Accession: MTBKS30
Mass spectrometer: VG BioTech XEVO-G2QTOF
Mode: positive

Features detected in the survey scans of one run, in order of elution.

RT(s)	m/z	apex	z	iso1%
657	415.279	5.3e2	-	-
657	421.347	4.4e2	-	-
657	591.385	4.1e2	-	-
657	354.402	3.8e2	-	-
657	635.415	3.2e2	-	-
657	723.482	3.0e2	-	-
657	717.303	2.2e2	-	-
657	507.211	1.9e2	-	-
657	109.102	1.8e2	-	-
657	554.458	1.8e2	-	-
657	237.224	1.8e2	-	-
657	408.366	1.6e2	-	-
657	293.207	1.6e2	-	-
658	284.263	4.8e2	-	-
658	432.319	4.6e2	-	-
658	413.298	4.3e2	-	-
658	422.390	3.5e2	-	-
658	333.295	3.1e2	-	-
658	371.255	1.9e2	-	-
658	309.231	1.9e2	-	-
658	658.523	1.7e2	-	-
658	533.350	1.6e2	-	-
658	279.091	1.6e2	-	-
658	136.060	1.4e2	-	-
658	173.130	1.4e2	-	-
659	654.279	8.0e2	-	-
659	149.024	7.6e2	-	-
659	459.309	5.4e2	-	-
659	482.403	4.8e2	1	39
659	255.232	4.2e2	-	-
659	570.458	4.1e2	1	27
659	525.239	4.1e2	1	24
659	169.084	3.1e2	-	-
659	623.274	2.3e2	-	-
659	652.264	2.1e2	-	-
659	678.471	2.0e2	-	-
659	236.145	2.0e2	-	-
659	354.288	1.7e2	-	-
659	171.138	1.7e2	-	-
659	606.268	1.7e2	-	-
659	311.294	1.6e2	-	-
659	152.108	1.5e2	-	-
659	341.217	1.4e2	-	-
659	510.439	1.4e2	-	-
660	438.377	3.8e2	-	-
660	254.154	2.2e2	-	-
660	679.451	2.1e2	-	-
660	528.251	1.9e2	-	-
660	685.272	1.8e2	-	-
660	591.410	1.7e2	-	-
661	187.125	3.1e2	-	-
661	295.222	3.1e2	-	-
661	282.257	2.6e2	-	-
661	268.082	2.5e2	-	-
661	723.453	2.0e2	-	-
661	716.310	1.4e2	-	-
662	710.200	2.9e2	-	-
662	635.402	2.4e2	-	-
662	136.022	2.3e2	-	-
662	170.096	2.0e2	-	-
662	623.263	2.0e2	-	-
662	295.230	1.9e2	-	-
662	282.245	1.8e2	-	-
663	655.272	6.6e2	-	-
663	295.215	2.8e2	-	-
663	235.175	2.7e2	-	-
663	635.255	2.1e2	-	-
663	451.243	1.8e2	-	-
663	279.099	1.6e2	-	-
663	172.154	1.4e2	-	-
665	171.148	5.9e2	-	-
665	699.311	2.6e2	-	-
665	142.098	2.4e2	-	-
665	627.274	2.2e2	-	-
665	86.079	1.5e2	-	-
666	146.980	8.2e2	-	-
666	660.229	6.6e2	-	-
666	256.266	6.0e2	-	-
666	207.158	3.0e2	-	-
666	687.294	2.3e2	-	-
666	504.301	2.0e2	-	-
666	627.259	1.9e2	-	-
666	590.426	1.4e2	-	-
667	282.280	8.3e2	-	-
667	1229.535	5.1e2	1	47
667	354.409	4.5e2	-	-
667	654.315	4.3e2	-	-
667	224.163	2.1e2	-	-
667	284.296	2.0e2	-	-
667	279.228	1.7e2	-	-
668	251.186	2.4e2	-	-
668	654.262	2.3e2	-	-
668	79.022	2.2e2	-	-
668	701.314	2.1e2	-	-
668	233.080	1.3e2	-	-
669	254.150	3.6e2	-	-
669	587.321	2.9e2	-	-
669	142.096	2.6e2	-	-
669	136.019	2.4e2	-	-
669	723.467	2.0e2	-	-
669	547.357	1.9e2	-	-
669	635.243	1.6e2	-	-
669	235.135	1.3e2	-	-
670	638.257	8.5e2	-	-
670	103.958	2.0e2	-	-
670	825.536	1.9e2	-	-
670	685.245	1.9e2	-	-
670	686.250	1.6e2	-	-
673	631.215	5.2e2	-	-
673	189.960	1.7e2	-	-
673	184.986	1.5e2	-	-
674	641.282	4.0e2	-	-
674	235.181	3.8e2	-	-
674	589.241	1.8e2	-	-
675	607.254	2.6e2	-	-
675	504.292	2.0e2	-	-
675	496.427	1.5e2	-	-
675	507.230	1.4e2	-	-
676	565.246	7.1e2	-	-
676	284.331	1.8e2	-	-
676	355.412	1.7e2	-	-
676	637.272	8.7e2	-	-
676	169.087	4.3e2	-	-
676	254.154	2.6e2	-	-
676	128.108	1.6e2	-	-
676	605.401	1.5e2	-	-
676	781.513	1.4e2	-	-
676	235.136	1.4e2	-	-
677	88.113	1.6e2	-	-
678	399.191	1.9e2	-	-
678	112.086	1.7e2	-	-
680	384.348	8.0e2	-	-
680	104.106	7.7e2	-	-
680	422.301	6.7e2	-	-
680	128.103	2.2e2	-	-
680	283.168	1.8e2	-	-
680	591.375	1.6e2	-	-
680	282.221	1.4e2	-	-
681	587.337	4.8e2	-	-
681	365.174	3.8e2	-	-
681	509.230	3.4e2	-	-
681	240.161	2.5e2	-	-
681	301.177	1.9e2	-	-
681	523.208	1.4e2	-	-
681	504.277	1.4e2	-	-
682	532.326	5.9e2	1	42
682	587.329	4.5e2	-	-
682	541.218	4.2e2	1	46
682	621.259	3.4e2	-	-
682	507.211	2.4e2	-	-
682	469.262	2.2e2	-	-
682	234.965	2.1e2	-	-
682	191.962	2.0e2	-	-
682	469.246	1.9e2	-	-
682	737.483	1.8e2	-	-
682	363.162	1.4e2	-	-
682	169.085	3.8e2	-	-
682	527.243	3.0e2	-	-
682	233.077	2.6e2	-	-
682	207.158	2.5e2	-	-
682	189.959	1.3e2	-	-
683	245.121	3.8e2	-	-
683	509.216	1.8e2	-	-
684	354.406	3.8e2	-	-
684	671.266	3.4e2	-	-
684	251.185	1.9e2	-	-
685	1131.505	2.7e2	-	-
685	641.295	1.9e2	-	-
685	504.305	1.9e2	-	-
685	363.156	1.8e2	-	-
687	675.263	5.8e2	-	-
687	182.188	3.7e2	-	-
687	236.144	3.6e2	1	24
687	639.322	1.7e2	-	-
688	102.073	1.4e2	-	-
689	279.097	2.3e2	-	-
690	653.296	5.4e2	-	-
690	593.284	5.1e2	-	-
690	436.343	4.9e2	-	-
690	284.297	3.5e2	-	-
690	167.030	2.8e2	-	-
690	985.645	2.1e2	-	-
690	355.406	2.0e2	-	-
690	71.086	1.7e2	-	-
690	653.270	1.6e2	-	-
690	691.262	1.6e2	-	-
691	279.159	5.1e2	-	-
691	167.037	4.2e2	-	-
691	351.189	2.9e2	-	-
691	282.294	2.7e2	-	-
691	136.021	1.9e2	-	-
691	565.149	1.6e2	-	-
691	224.161	1.6e2	-	-
691	942.597	1.6e2	-	-
691	469.253	1.4e2	-	-
692	171.146	4.3e2	-	-
692	254.151	2.9e2	-	-
692	393.291	1.5e2	-	-
692	941.623	5.1e2	1	56
692	335.197	3.7e2	-	-
